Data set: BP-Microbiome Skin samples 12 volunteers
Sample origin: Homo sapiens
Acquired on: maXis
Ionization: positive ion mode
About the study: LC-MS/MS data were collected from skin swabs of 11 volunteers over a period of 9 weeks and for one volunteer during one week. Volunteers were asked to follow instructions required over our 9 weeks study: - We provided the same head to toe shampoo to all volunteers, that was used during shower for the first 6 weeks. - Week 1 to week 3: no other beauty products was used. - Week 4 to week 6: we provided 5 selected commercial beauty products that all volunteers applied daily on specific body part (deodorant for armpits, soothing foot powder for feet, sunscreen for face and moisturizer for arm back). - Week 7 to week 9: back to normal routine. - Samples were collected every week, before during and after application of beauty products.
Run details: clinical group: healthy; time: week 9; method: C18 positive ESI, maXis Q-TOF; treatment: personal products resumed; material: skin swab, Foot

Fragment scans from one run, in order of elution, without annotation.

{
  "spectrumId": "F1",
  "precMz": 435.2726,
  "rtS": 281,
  "peaks": [[435.2684,100],[245.1421,81],[331.1145,50],[223.1413,48],[344.0733,43],[187.1135,43],[109.0988,41],[413.1760,40],[125.0944,39],[315.1422,37],[191.1130,37],[399.2331,34],[433.2532,33],[167.0663,32],[155.1063,32],[400.2351,31],[115.0798,28],[173.1304,28],[307.1822,28],[416.6706,27],[244.2104,26],[209.1178,23]]
}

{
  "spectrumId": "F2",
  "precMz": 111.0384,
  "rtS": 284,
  "peaks": [[87.5037,100],[99.5312,89],[87.0041,79],[99.0198,53],[100.5082,41],[98.5113,19],[85.3782,5]]
}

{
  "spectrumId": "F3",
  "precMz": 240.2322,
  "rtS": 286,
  "peaks": [[240.2303,100],[80.9585,19],[230.1321,19],[183.0972,16],[163.0717,15],[194.1231,15],[125.0566,10],[195.9694,10],[223.1205,9],[145.1574,2],[97.9753,2]]
}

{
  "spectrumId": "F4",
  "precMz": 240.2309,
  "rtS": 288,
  "peaks": [[240.2328,100],[208.1242,36],[163.0716,33],[178.1704,30],[105.0322,28],[97.0623,27],[221.1264,25],[106.0370,25],[139.8889,25],[221.1530,25],[235.0708,22],[209.0573,19],[224.0954,18],[158.9199,9]]
}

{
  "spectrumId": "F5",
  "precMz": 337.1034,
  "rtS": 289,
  "peaks": [[337.0987,100],[321.2106,52],[250.0793,50],[165.1267,46],[235.1135,46],[190.1002,41],[301.1943,41],[99.0803,39],[222.1563,38],[272.9372,38],[291.2146,36],[308.9686,35],[317.1569,34],[212.1036,32],[225.9383,31],[271.1698,30],[335.2249,30],[223.1055,26],[317.2347,26],[257.1135,25],[319.2810,25],[239.8496,24]]
}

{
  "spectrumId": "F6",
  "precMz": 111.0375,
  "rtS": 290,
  "peaks": [[88.0244,100],[79.0205,59],[91.0080,56],[99.9608,16]]
}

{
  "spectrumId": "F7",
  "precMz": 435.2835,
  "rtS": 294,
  "peaks": [[435.2812,100],[433.2575,39],[309.2202,31],[139.0489,30],[417.2740,29],[93.0505,29],[289.1557,27],[344.1949,27],[243.0963,27],[283.0862,27],[354.2061,26],[97.0663,25],[107.0836,25],[407.2130,25],[433.2126,25],[121.0388,24],[109.1008,22],[218.0774,22],[375.1480,21],[383.2619,21],[155.1013,21],[140.0559,20]]
}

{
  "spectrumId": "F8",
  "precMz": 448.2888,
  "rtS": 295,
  "peaks": [[413.2480,100],[227.1246,68],[291.1705,50],[297.1371,50],[431.3119,50],[298.1454,48],[363.7995,47],[243.1451,47],[329.0449,47],[429.2460,47],[413.2996,46],[132.9859,44],[246.1434,43],[255.1537,42],[288.1188,42],[121.0413,39],[233.9141,36],[245.1443,35],[415.3000,35],[331.6608,34],[139.1094,34],[235.0312,34]]
}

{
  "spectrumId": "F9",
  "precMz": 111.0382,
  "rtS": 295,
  "peaks": [[97.0278,100],[99.0118,99],[88.0217,97],[91.0232,49],[78.9127,46],[105.0139,40],[96.0622,31]]
}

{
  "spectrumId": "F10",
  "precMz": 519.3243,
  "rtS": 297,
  "peaks": [[517.3138,100],[517.2791,97],[356.1994,89],[225.1114,88],[321.9258,84],[394.2206,84],[164.1167,83],[251.1353,83],[236.0473,82],[327.1005,82],[382.1846,78],[123.0417,76],[189.1148,76],[310.1544,75],[238.0490,72],[377.2148,72],[247.1514,70],[294.2145,68],[446.3239,68],[220.1697,67],[503.3578,67],[183.1052,66]]
}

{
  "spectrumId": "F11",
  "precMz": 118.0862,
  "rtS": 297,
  "peaks": [[118.0859,100],[117.8667,19],[116.9727,14],[118.2252,6]]
}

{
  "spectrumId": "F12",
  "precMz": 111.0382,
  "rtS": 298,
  "peaks": [[90.5251,100],[99.5319,54],[100.5340,54],[100.0324,51],[102.0325,45],[98.5112,42],[108.5140,33],[75.3961,25]]
}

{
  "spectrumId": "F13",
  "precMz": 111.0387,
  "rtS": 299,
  "peaks": [[99.0117,100],[87.0059,80],[100.0344,73],[97.0252,64],[102.0306,58]]
}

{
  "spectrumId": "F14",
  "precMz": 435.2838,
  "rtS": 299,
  "peaks": [[435.2823,100],[433.1491,37],[139.0496,35],[346.0821,26],[243.0685,25],[360.0856,24],[335.2875,21],[395.0618,21],[111.1180,20],[193.1217,20],[80.9477,19],[141.1284,19],[404.1050,19],[179.0339,19],[118.0826,18],[284.1542,18],[381.0817,18],[230.0989,17],[339.0729,17],[403.0940,17],[241.0488,16],[177.0842,16]]
}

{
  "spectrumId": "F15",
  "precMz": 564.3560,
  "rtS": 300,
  "peaks": [[564.3563,100],[562.3364,82],[449.2928,73],[272.9799,65],[389.2434,58],[517.9529,58],[296.0621,57],[447.1474,57],[507.6889,55],[502.3102,53],[280.2637,50],[561.4058,50],[447.3324,49],[276.1587,48],[262.1521,47],[143.0312,46],[346.2005,46],[327.2731,44],[249.1184,43],[305.2445,43],[372.2428,43],[133.0914,42]]
}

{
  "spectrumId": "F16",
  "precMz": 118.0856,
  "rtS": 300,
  "peaks": [[118.0862,100],[117.9833,22],[117.8344,15],[118.0352,14]]
}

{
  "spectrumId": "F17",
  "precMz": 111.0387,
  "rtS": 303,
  "peaks": [[88.0255,100],[99.0123,98],[97.0389,91],[79.0166,82],[87.0022,69],[97.0252,66],[91.0251,61],[100.0324,61],[111.0384,36],[88.9657,26],[92.0083,26]]
}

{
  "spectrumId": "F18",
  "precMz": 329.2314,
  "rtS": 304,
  "peaks": [[176.9651,100],[259.1801,96],[179.1030,95],[311.1995,91],[227.0183,85],[293.2128,83],[278.2339,81],[125.0988,80],[112.0799,79],[188.1292,79],[250.1234,77],[252.9958,77],[167.1459,75],[249.1497,73],[100.0344,72],[256.8809,69],[195.1381,68],[165.1242,65],[135.0803,64],[283.0227,63],[176.9889,59],[174.9899,56]]
}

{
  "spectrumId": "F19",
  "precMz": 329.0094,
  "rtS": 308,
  "peaks": [[130.0474,100],[183.1214,47],[275.1949,45],[117.0674,43],[153.0950,40],[301.6708,39],[98.9794,37],[202.8864,37],[310.2174,37],[156.1454,36],[277.2169,32],[183.1025,32],[80.9460,31],[149.0610,31],[311.1846,29],[265.2119,28],[277.1805,28],[266.2007,26],[99.0843,25],[167.1074,25],[134.8540,25],[238.9147,22]]
}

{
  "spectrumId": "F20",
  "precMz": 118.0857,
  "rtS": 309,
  "peaks": [[118.0862,100],[118.0654,26],[116.9684,21],[117.9790,16]]
}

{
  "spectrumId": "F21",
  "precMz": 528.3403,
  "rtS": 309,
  "peaks": [[163.0594,100],[145.0487,68],[415.2515,45],[167.1100,44],[491.3745,44],[501.1436,35],[222.1623,34],[203.1328,33],[335.1828,33],[464.8314,33],[325.0652,33],[146.0593,31],[304.1515,31],[325.1154,31],[507.5098,31],[127.0362,31],[129.0495,31],[223.1234,30],[438.7630,28],[472.6603,28],[477.3309,28],[321.2058,28]]
}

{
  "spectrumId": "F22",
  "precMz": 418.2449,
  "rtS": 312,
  "peaks": [[402.2405,100],[393.0811,98],[201.1066,93],[130.0588,92],[346.1675,92],[189.1396,90],[129.0541,88],[173.1331,87],[177.0896,85],[85.0662,82],[399.2486,82],[401.2179,82],[137.0980,80],[230.2468,80],[396.3711,80],[352.8945,79],[165.9864,77],[329.1606,75],[398.2414,72],[345.1806,70],[133.0961,67],[401.2979,67]]
}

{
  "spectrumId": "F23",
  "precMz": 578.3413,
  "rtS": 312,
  "peaks": [[578.3356,100],[205.1297,60],[451.3571,53],[179.1511,52],[503.2824,50],[228.1672,49],[261.1482,49],[453.7761,49],[541.3118,49],[379.2138,46],[210.9733,45],[539.3110,45],[217.1421,45],[245.1372,45],[239.1577,42],[193.1191,40],[391.1758,39],[243.1679,39],[418.2305,38],[463.2601,38],[275.1654,37],[447.2529,37]]
}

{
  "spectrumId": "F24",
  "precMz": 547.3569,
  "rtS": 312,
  "peaks": [[547.3605,100],[342.1660,83],[458.2207,83],[512.2754,82],[544.1971,78],[446.8073,76],[217.1451,75],[211.1293,72],[466.2472,72],[199.0931,71],[447.2487,71],[493.3554,71],[149.1339,70],[402.2383,70],[273.1576,68],[207.0932,67],[495.3975,67],[102.0628,66],[138.0984,66],[371.1432,66],[355.2061,64],[394.8528,64]]
}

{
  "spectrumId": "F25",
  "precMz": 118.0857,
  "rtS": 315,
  "peaks": [[118.0869,100],[118.5562,6],[118.4977,5]]
}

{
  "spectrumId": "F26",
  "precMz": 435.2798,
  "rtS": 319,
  "peaks": [[435.2849,100],[417.2774,37],[418.2693,27],[419.2641,25],[418.2790,20],[424.2109,20],[416.2238,18],[139.0529,18],[387.2023,18],[127.1100,17],[135.1148,17],[261.1068,16],[399.2573,16],[125.1031,16],[207.1358,16],[311.1877,16],[134.1000,15],[396.8731,15],[121.0401,14],[328.7021,14],[377.2799,14],[390.2320,13]]
}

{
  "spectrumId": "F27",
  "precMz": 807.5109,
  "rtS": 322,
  "peaks": [[393.3086,100],[394.3110,26],[437.1953,23],[235.1287,13],[335.3065,12],[294.1428,11],[207.1388,10],[474.2779,9],[432.2330,9],[226.9165,8],[268.2642,8],[117.0931,8],[127.1101,8],[257.0657,8],[374.8862,8],[389.1531,8],[449.2474,8],[307.1960,8],[335.0181,8],[384.2860,8],[371.3304,8],[371.1619,7]]
}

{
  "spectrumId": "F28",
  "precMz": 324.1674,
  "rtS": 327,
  "peaks": [[191.1048,100],[175.0749,92],[176.0871,90],[159.0804,74],[133.0662,70],[161.0648,66],[324.1679,66],[165.0860,66],[291.1978,59],[152.1005,55],[201.0857,53],[164.0837,48],[135.0800,47],[229.1221,45],[184.0695,44],[134.0657,42],[108.0548,42],[190.0921,41],[211.0916,41],[247.0831,41],[174.0786,39],[202.0983,39]]
}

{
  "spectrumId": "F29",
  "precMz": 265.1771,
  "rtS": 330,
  "peaks": [[155.0370,100],[195.0493,89],[229.1139,75],[247.9557,71],[247.1268,70],[207.0988,61],[247.1987,21]]
}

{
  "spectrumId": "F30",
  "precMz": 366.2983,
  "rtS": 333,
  "peaks": [[366.3038,100],[89.0576,57],[267.1549,50],[304.2621,50],[179.1002,46],[327.1182,46],[147.1544,43],[334.9524,43],[193.1298,40],[219.2060,34],[350.2772,32],[192.1365,30],[347.2700,29],[116.0671,28],[287.1139,26],[205.0325,22],[195.1185,20],[332.1640,12],[149.1506,4]]
}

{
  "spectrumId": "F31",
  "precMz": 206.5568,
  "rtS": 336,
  "peaks": [[105.0327,100],[178.9977,65],[204.0530,65],[197.0254,42],[106.0358,32],[160.9873,28],[195.0492,26],[170.1172,21],[119.0675,17],[196.0694,8]]
}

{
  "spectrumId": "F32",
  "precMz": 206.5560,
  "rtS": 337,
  "peaks": [[105.0350,100],[195.0521,61],[197.0104,37],[204.0519,37],[160.9892,31]]
}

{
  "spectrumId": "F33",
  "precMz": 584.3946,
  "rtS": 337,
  "peaks": [[284.1888,100],[285.1932,24],[191.1021,22],[325.3556,21],[167.1074,19],[371.2655,18],[509.2804,17],[582.3654,16],[95.0827,14],[295.0710,14],[259.1545,14],[163.0387,14],[321.1354,14],[267.1459,13],[563.3577,12],[551.2593,12],[349.0694,11],[421.0810,11],[337.1575,11],[538.2401,11],[549.2960,11],[305.2168,11]]
}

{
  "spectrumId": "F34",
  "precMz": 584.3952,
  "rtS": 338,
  "peaks": [[284.1903,100],[285.1962,29],[327.2228,23],[284.2280,21],[190.9482,17],[426.2570,17],[569.3327,16],[475.2961,16],[125.0543,16],[338.1328,16],[163.0743,15],[227.1352,15],[269.1604,14],[143.1025,14],[144.1102,14],[362.1786,13],[135.0827,13],[322.2719,13],[337.0991,13],[430.9117,13],[153.0901,12],[107.0857,12]]
}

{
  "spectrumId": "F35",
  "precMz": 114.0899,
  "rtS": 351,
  "peaks": [[114.0900,100],[112.7585,14]]
}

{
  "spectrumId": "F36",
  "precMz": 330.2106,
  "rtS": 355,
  "peaks": [[149.0620,100],[268.1370,52],[109.1007,51],[163.0707,46],[293.1649,46],[257.1770,43],[164.0784,40],[209.1204,39],[203.0675,39],[294.2755,38],[284.2981,34],[300.1910,34],[312.1915,34],[312.2968,25]]
}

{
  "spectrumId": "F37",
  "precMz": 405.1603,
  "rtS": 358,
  "peaks": [[405.1627,100],[244.2321,41],[277.0098,34],[349.2068,33],[351.1375,33],[243.1584,32],[378.0762,32],[291.1740,31],[369.2610,30],[388.1500,30],[385.1752,30],[301.3049,29],[403.2394,29],[271.2092,29],[386.2371,28],[387.2105,27],[265.9607,26],[295.0197,26],[263.0864,24],[403.1915,24],[351.2529,23],[389.2395,21]]
}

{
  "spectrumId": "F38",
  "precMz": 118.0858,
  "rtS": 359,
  "peaks": [[118.0853,100],[89.0558,11]]
}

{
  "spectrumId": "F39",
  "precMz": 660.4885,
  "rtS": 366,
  "peaks": [[660.4883,100],[643.4668,20],[644.4622,19],[185.1931,17],[177.1104,13],[412.9454,13],[337.1025,12],[217.0803,11],[658.9546,11],[642.9865,10],[289.2097,9],[555.8612,9],[527.0270,9],[273.2393,9],[117.0845,9],[501.7398,9],[133.0893,9],[496.2512,9],[303.1364,9],[365.1343,9],[519.3787,9],[203.1186,8]]
}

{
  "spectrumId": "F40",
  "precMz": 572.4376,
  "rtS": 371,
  "peaks": [[133.0891,100],[420.1755,90],[519.2564,89],[95.0865,85],[165.1625,83],[506.3144,83],[177.1091,82],[513.3391,82],[155.0096,79],[299.1690,78],[443.3049,78],[117.0888,74],[128.9523,74],[210.1567,74],[568.3224,74],[221.1293,71],[397.2101,71],[556.4144,71],[227.1261,69],[269.0852,69],[553.3893,69],[555.3950,69]]
}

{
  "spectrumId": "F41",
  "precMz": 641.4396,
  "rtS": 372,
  "peaks": [[605.4193,100],[605.3661,98],[641.4331,89],[639.3619,68],[310.3051,62],[203.1754,59],[411.3638,57],[232.0875,56],[273.1115,55],[145.0808,53],[165.1601,53],[137.1301,51],[339.1096,50],[307.0743,50],[638.3896,50],[179.1803,49],[507.1383,49],[435.3453,48],[373.1334,47],[436.7666,47],[627.4071,47],[279.2331,46]]
}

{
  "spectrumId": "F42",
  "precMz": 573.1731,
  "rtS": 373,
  "peaks": [[573.1719,100],[233.0801,18],[413.4955,15],[290.2048,13],[149.0276,13],[495.3090,13],[191.1324,13],[309.1891,12],[171.0651,11],[243.1461,11],[318.1244,11],[558.1656,11],[323.1971,11],[213.1126,11],[410.2035,11],[539.4587,11],[543.3441,11],[347.1298,10],[237.1788,10],[293.2164,10],[331.1798,9],[539.3109,9]]
}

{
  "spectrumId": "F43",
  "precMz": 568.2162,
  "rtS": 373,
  "peaks": [[149.0573,100],[193.0873,79],[341.1014,65],[323.1864,44],[143.1074,42],[126.8997,33],[227.2073,33],[565.3284,33],[532.3348,31],[439.0964,30],[427.1402,30],[148.0338,29],[372.1681,28],[342.1005,28],[385.1325,28],[175.1505,27],[342.1403,27],[416.2570,27],[244.0118,25],[557.4988,25],[481.2874,25],[527.3654,25]]
}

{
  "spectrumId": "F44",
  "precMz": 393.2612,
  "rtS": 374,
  "peaks": [[393.2605,100],[353.2231,61],[109.1009,53],[295.1497,52],[149.0174,51],[167.0304,51],[265.2546,48],[377.3231,48],[151.0775,47],[253.1794,44],[376.2234,44],[265.0118,39],[369.2078,37],[229.1441,36],[145.0617,34],[297.2333,33],[377.1957,31],[378.2079,31],[321.1597,31],[257.2094,26],[308.2495,21],[311.2479,9]]
}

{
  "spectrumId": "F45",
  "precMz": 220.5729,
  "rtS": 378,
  "peaks": [[105.0333,100],[215.0176,98],[209.0639,85],[218.0648,70],[162.0984,47],[211.0310,41],[101.0570,38],[191.1433,37],[106.0330,36],[140.1665,36],[184.0048,32],[178.9994,31],[174.0445,27],[160.9917,25],[200.0816,25]]
}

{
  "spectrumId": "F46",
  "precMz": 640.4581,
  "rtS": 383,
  "peaks": [[312.2211,100],[214.9854,23],[201.0810,21],[107.0692,21],[184.0710,21],[592.3671,21],[633.2512,21],[606.3835,20],[436.3344,20],[81.0676,19],[279.1664,19],[506.7755,18],[365.1772,18],[418.3236,18],[256.1645,17],[277.0447,17],[474.1005,17],[120.9601,17],[268.2642,16],[165.0936,16],[313.2007,16],[330.8938,16]]
}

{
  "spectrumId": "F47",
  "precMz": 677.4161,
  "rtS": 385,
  "peaks": [[365.1385,100],[366.1448,56],[543.1305,46],[675.5078,38],[256.2027,36],[269.0658,35],[353.1892,35],[203.1016,34],[139.0508,33],[287.2017,33],[319.2349,33],[486.3504,33],[677.4073,33],[97.0663,32],[120.9535,31],[417.1900,31],[181.1200,31],[217.1244,31],[335.2146,31],[337.1030,31],[415.1826,31],[623.4494,31]]
}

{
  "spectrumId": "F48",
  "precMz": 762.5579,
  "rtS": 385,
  "peaks": [[762.5550,100],[759.4281,82],[421.2460,67],[155.1780,50],[211.1463,47],[574.3762,46],[134.0863,46],[149.0220,44],[433.2626,43],[571.3453,42],[755.9500,42],[245.2272,41],[165.1190,40],[467.2061,39],[165.0884,38],[422.2440,38],[309.1887,37],[383.1955,37],[437.2150,36],[362.2048,35],[583.4592,35],[677.9039,34]]
}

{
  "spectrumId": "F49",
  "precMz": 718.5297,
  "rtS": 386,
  "peaks": [[718.5292,100],[133.0828,60],[155.1805,55],[317.1745,45],[285.1804,39],[149.0973,38],[203.1214,36],[245.1369,36],[174.1178,35],[265.1701,35],[542.3245,35],[414.2755,35],[152.9917,33],[215.0815,33],[607.1374,32],[278.1741,31],[701.5051,31],[115.0733,31],[175.1055,31],[379.2443,31],[345.2171,30],[229.2130,28]]
}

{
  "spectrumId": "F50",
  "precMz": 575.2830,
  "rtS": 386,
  "peaks": [[575.2831,100],[229.1468,71],[572.3817,49],[378.2229,43],[254.2874,42],[202.1479,40],[365.1277,37],[419.3080,36],[157.0807,36],[336.7668,36],[133.0845,35],[457.3524,34],[189.1311,34],[546.2992,34],[227.1231,33],[495.3525,33],[496.2821,33],[468.2705,32],[266.3076,31],[573.3098,31],[506.2921,31],[536.1433,31]]
}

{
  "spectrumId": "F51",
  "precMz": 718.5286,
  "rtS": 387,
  "peaks": [[718.5306,100],[701.5263,46],[187.9765,38],[199.1210,33],[371.1609,32],[243.1242,29],[309.1888,29],[429.7939,28],[133.0864,26],[344.2354,25],[357.3032,25],[105.0750,25],[153.0950,25],[572.3009,25],[375.1634,24],[330.3443,24],[257.1900,23],[289.1826,20],[422.2319,20],[682.4042,20],[702.5312,20],[619.4500,20]]
}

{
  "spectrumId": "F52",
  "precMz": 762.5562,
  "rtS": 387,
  "peaks": [[399.2373,100],[762.5555,68],[246.8862,61],[215.1807,60],[437.3772,59],[89.0590,58],[171.1065,55],[421.2276,55],[174.1284,54],[307.2065,52],[607.3334,51],[723.2599,51],[203.1724,50],[267.2265,50],[557.3105,50],[131.0672,48],[302.0713,48],[443.2631,48],[637.5255,48],[389.2668,47],[684.5142,47],[745.5222,47]]
}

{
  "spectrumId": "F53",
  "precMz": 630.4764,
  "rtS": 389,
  "peaks": [[630.4829,100],[133.0834,25],[613.4470,24],[275.0862,21],[233.0909,20],[157.0908,19],[171.1040,18],[245.1464,18],[415.2488,17],[568.4034,17],[177.1079,16],[153.0901,16],[125.0966,16],[419.3201,16],[309.1575,14],[319.2137,14],[243.2328,14],[553.4224,14],[227.2012,14],[611.0677,14],[123.0792,13],[480.2976,13]]
}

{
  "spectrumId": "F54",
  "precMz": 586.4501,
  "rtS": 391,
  "peaks": [[586.4550,100],[291.7238,46],[132.0774,45],[288.2269,39],[168.0699,38],[405.2219,37],[233.1274,34],[376.8867,34],[262.2230,33],[125.0966,32],[134.1025,32],[230.0748,30],[386.0692,30],[536.2266,29],[546.1045,29],[527.3378,28],[133.0846,28],[437.3525,28],[163.1149,27],[222.1416,27],[529.3712,27],[229.2072,26]]
}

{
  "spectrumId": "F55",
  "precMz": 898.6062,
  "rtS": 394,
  "peaks": [[898.6097,100],[193.1162,84],[247.2068,65],[719.7894,56],[673.3211,51],[521.3881,49],[869.9564,47],[536.4015,43],[177.1159,42],[255.1665,42],[275.1982,42],[133.1029,41],[550.3448,41],[131.0718,40],[334.1455,40],[413.1986,40],[192.1147,39],[440.2050,39],[694.4742,39],[133.0838,38],[175.1083,37],[895.4708,37]]
}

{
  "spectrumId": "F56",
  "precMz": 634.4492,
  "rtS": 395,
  "peaks": [[634.4470,100],[247.2097,35],[565.3365,33],[255.1649,27],[175.1504,27],[221.1206,26],[151.1141,25],[547.3317,25],[121.0653,24],[279.1898,24],[89.0577,22],[184.0738,21],[618.3821,21],[254.1260,20],[133.0847,20],[147.0822,20],[342.2063,20],[180.1288,19],[597.3879,19],[592.1206,19],[448.3296,18],[605.3758,18]]
}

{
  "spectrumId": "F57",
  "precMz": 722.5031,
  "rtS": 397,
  "peaks": [[722.5008,100],[291.2314,23],[133.0849,22],[705.4833,17],[209.1206,16],[292.2317,15],[247.2074,14],[195.1326,12],[248.2199,11],[89.0614,11],[273.2330,11],[667.4636,11],[125.0944,11],[135.0873,10],[705.5738,10],[149.0964,10],[481.2870,10],[128.1500,9],[164.1168,9],[720.4615,9],[177.1112,9],[184.0772,8]]
}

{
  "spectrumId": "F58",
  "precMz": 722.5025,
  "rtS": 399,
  "peaks": [[722.5085,100],[363.1891,39],[291.2330,32],[705.4929,29],[89.0576,27],[655.9878,26],[405.2470,23],[248.9394,22],[274.2359,22],[184.0734,21],[263.2345,21],[216.9251,20],[377.2106,20],[121.0650,20],[256.9668,20],[177.1020,19],[613.1132,19],[381.1552,19],[693.0179,19],[207.1044,19],[719.3515,18],[247.2005,18]]
}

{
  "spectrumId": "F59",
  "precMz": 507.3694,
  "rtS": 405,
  "peaks": [[498.8521,100],[314.2535,94],[433.3580,86],[203.9156,81],[456.0739,77],[191.1157,74],[406.2388,69],[406.7639,69],[87.0412,68],[217.1449,67],[317.7059,67],[373.2100,66],[441.3484,66],[499.3650,64],[164.9327,61],[387.2262,61],[397.2419,61],[221.1412,60],[94.0735,57],[317.2100,57],[491.1761,57],[227.1364,56]]
}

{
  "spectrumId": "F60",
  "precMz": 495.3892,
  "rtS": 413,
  "peaks": [[133.0843,100],[327.1973,92],[177.1107,85],[257.2457,56],[495.3852,56],[113.1346,53],[89.0726,47],[121.1066,46],[283.1731,43],[215.1778,42],[111.1180,40],[184.0748,38],[221.9341,38],[483.8459,38],[458.2798,37],[183.2047,37],[301.2564,37],[343.2144,37],[89.0585,36],[163.1478,36],[213.2226,35],[395.2316,35]]
}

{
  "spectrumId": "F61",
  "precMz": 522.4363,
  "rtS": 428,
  "peaks": [[145.1229,100],[429.1387,76],[327.1960,69],[133.0871,68],[292.2161,68],[117.0866,65],[451.4789,63],[227.1410,60],[185.1336,59],[320.2443,59],[329.9757,59],[177.1158,57],[418.7830,57],[175.1345,56],[233.2273,56],[262.0683,56],[483.3649,56],[129.0856,54],[246.9173,54],[146.1254,53],[215.1427,53],[489.3008,53]]
}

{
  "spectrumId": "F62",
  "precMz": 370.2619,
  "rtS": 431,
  "peaks": [[368.4263,100],[324.3223,87],[273.2752,86],[173.1391,80],[113.1316,66],[275.2805,64],[141.1614,57],[368.1996,56],[127.1527,55],[355.2805,55],[268.2641,54],[352.2855,54],[85.0991,50],[179.1774,49],[332.0771,49],[328.8212,48],[354.3257,46],[205.1949,45],[229.1980,45],[290.3076,44],[354.3519,44],[96.9194,43]]
}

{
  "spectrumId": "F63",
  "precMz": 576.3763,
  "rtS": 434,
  "peaks": [[496.4272,100],[397.3492,52],[133.0850,38],[135.1173,29],[497.4305,29],[250.1958,28],[530.2634,27],[197.2460,24],[177.1133,23],[240.2162,23],[573.2575,23],[562.8434,22],[467.3163,22],[151.0774,22],[255.2268,22],[429.2997,22],[195.1270,21],[479.3821,21],[493.3286,20],[286.2794,20],[570.3435,20],[283.2636,19]]
}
